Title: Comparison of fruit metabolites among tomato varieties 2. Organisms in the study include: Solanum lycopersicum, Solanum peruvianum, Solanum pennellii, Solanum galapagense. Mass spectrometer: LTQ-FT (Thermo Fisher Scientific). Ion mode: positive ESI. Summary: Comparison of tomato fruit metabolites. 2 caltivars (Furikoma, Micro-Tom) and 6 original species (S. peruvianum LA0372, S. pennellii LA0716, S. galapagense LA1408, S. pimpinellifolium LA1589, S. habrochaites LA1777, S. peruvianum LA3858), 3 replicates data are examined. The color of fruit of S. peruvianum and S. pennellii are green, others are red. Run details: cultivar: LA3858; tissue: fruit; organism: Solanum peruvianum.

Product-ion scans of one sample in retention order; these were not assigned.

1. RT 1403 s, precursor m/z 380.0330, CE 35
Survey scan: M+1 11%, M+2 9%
<pre>
311.9722/100
</pre>

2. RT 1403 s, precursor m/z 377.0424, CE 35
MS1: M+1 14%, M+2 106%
<pre>
307.9954/30
309.0425/100
</pre>

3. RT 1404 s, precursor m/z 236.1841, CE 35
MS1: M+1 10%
<pre>
86.0689/100
87.0893/56
166.1167/17
</pre>

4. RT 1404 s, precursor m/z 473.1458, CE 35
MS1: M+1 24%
<pre>
165.1729/13
197.0846/9
207.2643/8
233.1823/18
255.2765/8
293.1906/9
308.9160/20
311.0465/59
352.2190/8
353.2438/11
370.8288/8
384.3584/33
391.0240/10
412.4072/8
427.1529/18
438.1487/15
455.0117/100
464.7924/15
</pre>

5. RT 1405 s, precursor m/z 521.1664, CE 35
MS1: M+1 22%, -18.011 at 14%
<pre>
177.1356/100
194.9994/11
273.2084/8
338.9849/45
341.2053/12
345.3260/11
347.2019/9
358.3237/12
359.3494/13
363.2514/9
364.1240/14
382.2628/9
400.4283/14
412.9850/18
484.4657/11
485.3216/28
502.1288/65
503.2394/94
</pre>

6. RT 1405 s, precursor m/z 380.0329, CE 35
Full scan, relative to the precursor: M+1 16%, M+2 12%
<pre>
311.9039/100
</pre>

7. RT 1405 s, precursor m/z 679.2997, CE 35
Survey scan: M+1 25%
<pre>
299.1908/1
315.2170/2
401.2325/4
433.1667/2
464.2356/18
482.1646/1
490.1249/15
507.9744/8
514.2039/1
522.1581/32
587.2741/3
603.2650/5
611.1192/6
619.2784/3
629.2277/12
643.1371/8
647.1671/100
661.2038/4
</pre>

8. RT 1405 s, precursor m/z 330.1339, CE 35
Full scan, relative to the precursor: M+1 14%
<pre>
145.0979/5
177.0672/100
</pre>

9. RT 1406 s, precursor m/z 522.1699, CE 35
<pre>
177.1188/12
337.3140/10
360.2919/8
418.8444/15
425.1616/9
431.2740/9
440.7905/14
443.9682/11
446.0895/12
448.6788/18
457.5547/12
478.3061/9
485.3228/10
486.2314/38
490.2131/28
503.1730/9
504.1321/100
513.5706/9
</pre>

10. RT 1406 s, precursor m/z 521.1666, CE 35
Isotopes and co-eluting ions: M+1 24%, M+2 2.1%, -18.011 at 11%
<pre>
177.0641/100
194.9129/7
279.1392/8
338.3733/13
339.1276/37
341.1669/20
345.3276/9
346.1981/12
359.0283/8
363.2171/13
405.1323/13
460.7418/12
467.2433/19
483.7917/15
485.3457/23
502.2552/24
503.1999/77
504.1309/7
</pre>

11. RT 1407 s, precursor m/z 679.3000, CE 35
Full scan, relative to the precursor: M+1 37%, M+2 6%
<pre>
299.1639/1
315.2762/2
337.1396/2
357.1630/1
401.2169/5
464.1596/16
490.2072/14
507.5727/1
508.1932/7
522.1179/32
587.2299/2
603.2332/4
611.1489/5
619.2381/1
629.1443/13
643.2299/8
647.1832/100
661.2565/4
</pre>

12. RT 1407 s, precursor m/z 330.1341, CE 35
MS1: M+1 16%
<pre>
145.0810/5
177.0827/100
</pre>

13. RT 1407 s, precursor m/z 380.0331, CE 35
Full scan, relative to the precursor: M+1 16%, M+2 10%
<pre>
311.9455/100
</pre>

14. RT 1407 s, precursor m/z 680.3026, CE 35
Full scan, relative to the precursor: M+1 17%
<pre>
401.1202/2
402.2365/2
464.1910/6
465.2532/13
490.2161/4
491.1244/11
508.0873/3
509.1669/8
522.4139/8
523.2092/24
604.2055/4
612.2880/7
620.4229/6
629.6613/2
630.2877/13
644.2265/8
648.1069/100
662.2702/4
</pre>

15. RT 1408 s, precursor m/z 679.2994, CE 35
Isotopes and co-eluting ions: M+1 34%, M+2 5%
<pre>
299.2327/1
315.2037/2
337.2069/2
357.0667/1
401.2793/5
464.2314/17
490.1409/15
508.0967/10
514.0483/1
522.1209/30
587.2311/2
603.2753/6
611.1639/5
619.1044/3
629.1745/16
643.1744/8
647.1601/100
661.1126/3
</pre>

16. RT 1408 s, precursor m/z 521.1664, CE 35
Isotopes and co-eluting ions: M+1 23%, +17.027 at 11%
<pre>
177.1069/60
183.1779/6
195.0087/10
259.0065/5
339.2098/16
340.9518/6
359.0966/22
363.1959/9
381.3466/9
392.0449/4
423.7195/6
447.3725/5
467.3915/8
485.2150/21
496.4836/5
502.1572/23
503.1462/100
511.5880/4
</pre>

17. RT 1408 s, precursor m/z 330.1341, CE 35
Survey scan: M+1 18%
<pre>
145.0953/5
177.0791/100
</pre>

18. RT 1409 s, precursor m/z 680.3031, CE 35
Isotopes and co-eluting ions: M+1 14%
<pre>
401.1504/3
402.1661/2
464.2471/6
465.2157/14
490.2188/4
491.2476/13
507.9557/4
509.0870/8
522.1378/10
523.1290/31
604.2561/5
612.2318/9
620.2772/8
630.1450/16
644.2444/8
647.6331/20
648.2684/100
662.0823/4
</pre>

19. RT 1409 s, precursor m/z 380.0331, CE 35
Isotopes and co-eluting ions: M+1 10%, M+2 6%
<pre>
311.9490/100
359.1089/1
</pre>

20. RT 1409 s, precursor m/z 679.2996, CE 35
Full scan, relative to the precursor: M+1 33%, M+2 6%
<pre>
315.2979/2
337.0898/2
369.1904/1
401.1546/6
464.2904/18
482.2953/1
490.1365/14
508.0548/9
514.2391/2
522.2563/36
587.1957/2
603.2882/4
611.2827/6
619.2954/2
629.1954/16
643.2008/7
647.2158/100
661.1148/3
</pre>

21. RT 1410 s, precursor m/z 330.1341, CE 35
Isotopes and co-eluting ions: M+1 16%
<pre>
145.1322/5
177.0776/100
</pre>

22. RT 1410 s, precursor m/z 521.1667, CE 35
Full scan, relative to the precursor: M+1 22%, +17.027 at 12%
<pre>
163.0776/3
177.1295/46
271.1300/4
339.1797/11
358.9703/10
382.4179/4
392.3722/3
415.3131/3
438.6841/6
460.4785/7
467.0836/4
484.7190/4
485.3672/13
498.8978/4
502.7328/16
503.3821/100
505.1429/11
506.9926/3
</pre>

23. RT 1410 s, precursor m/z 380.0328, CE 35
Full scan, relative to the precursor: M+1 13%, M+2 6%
<pre>
311.9557/100
</pre>

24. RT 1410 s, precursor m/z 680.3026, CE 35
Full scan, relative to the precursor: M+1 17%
<pre>
401.2128/2
402.1701/3
464.1777/5
465.2300/13
490.1606/3
491.2026/11
508.0147/2
509.0756/6
522.2477/10
523.1554/24
588.2646/2
604.2513/3
612.1987/6
620.3516/8
630.2961/12
644.1753/7
648.1287/100
662.1700/4
</pre>

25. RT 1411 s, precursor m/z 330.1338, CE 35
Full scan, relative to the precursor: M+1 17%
<pre>
145.0964/5
177.0821/100
</pre>

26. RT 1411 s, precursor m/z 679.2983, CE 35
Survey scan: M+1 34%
<pre>
315.2126/2
337.1864/2
357.1971/1
401.1781/4
433.0968/1
464.2054/18
490.2004/12
508.1049/8
514.1589/2
522.1586/31
587.2824/2
603.2094/4
611.2580/6
619.2125/2
629.2334/13
643.1729/8
647.1788/100
661.2606/3
</pre>

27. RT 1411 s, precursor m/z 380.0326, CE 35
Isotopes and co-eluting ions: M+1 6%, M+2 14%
<pre>
311.9839/100
</pre>

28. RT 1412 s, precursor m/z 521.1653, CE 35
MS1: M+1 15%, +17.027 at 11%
<pre>
177.1534/70
195.1248/15
255.2684/7
321.3597/6
327.2234/14
338.8798/54
342.0914/6
359.2007/8
403.2286/6
414.9131/15
415.8927/10
467.0839/14
474.4734/6
485.2515/23
496.9431/11
502.4658/38
503.2727/100
505.1075/23
</pre>

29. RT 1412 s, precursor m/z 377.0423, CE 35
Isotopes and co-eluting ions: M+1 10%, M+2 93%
<pre>
308.0262/31
309.0268/100
</pre>

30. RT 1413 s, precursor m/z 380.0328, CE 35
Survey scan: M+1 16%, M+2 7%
<pre>
311.9799/100
</pre>
